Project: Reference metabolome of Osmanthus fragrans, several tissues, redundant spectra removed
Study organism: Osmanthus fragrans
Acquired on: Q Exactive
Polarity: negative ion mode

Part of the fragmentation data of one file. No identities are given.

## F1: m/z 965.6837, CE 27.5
0-20% at m/z 472.3511.
20-100% at m/z 471.3472,965.6840.

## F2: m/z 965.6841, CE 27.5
0-20% at m/z 453.3383,472.3505.
20-100% at m/z 471.3472,965.6838.

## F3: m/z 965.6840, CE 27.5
0-20% at m/z 255.2327,472.3507,480.3083.
20-100% at m/z 471.3471,965.6837.

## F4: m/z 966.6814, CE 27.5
0-20% at m/z 472.3506.
20-100% at m/z 255.2326,471.3473,480.3088,966.6859.

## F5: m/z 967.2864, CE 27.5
0-20% at m/z 133.0293,151.0034,286.0435,447.0925.
20-100% at m/z 285.0400.

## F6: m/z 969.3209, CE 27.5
0-20% at m/z 135.0451,151.0036,161.0241,173.0450,178.9985,179.0347,185.1183,243.0293,255.0294,447.1496,610.1470,611.1511.
20-100% at m/z 271.0244,300.0270,301.0341,609.1435.

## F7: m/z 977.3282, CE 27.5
0-20% at m/z 117.0345,119.0504,135.0452,145.0294,163.0399,179.0348,461.1447,504.1585.
20-100% at m/z 133.0294,161.0242,503.1552.

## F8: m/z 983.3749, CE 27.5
0-20% at m/z 71.0137,85.0293,113.0244,135.0451,173.0452,461.1642,624.1999.
20-100% at m/z 133.0294,161.0242,623.1971.

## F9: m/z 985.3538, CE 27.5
0-20% at m/z 71.0137,85.0294,113.0243,135.0450,461.1648,624.1998.
20-100% at m/z 133.0294,153.0919,161.0242,197.0815,361.1497,623.1971.

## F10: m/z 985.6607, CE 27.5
0-20% at m/z 472.3507.
20-100% at m/z 471.3472.

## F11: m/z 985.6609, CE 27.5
0-20% at m/z 407.3332,472.3504.
20-100% at m/z 471.3471.

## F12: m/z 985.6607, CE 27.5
0-20% at m/z 472.3507.
20-100% at m/z 471.3472.
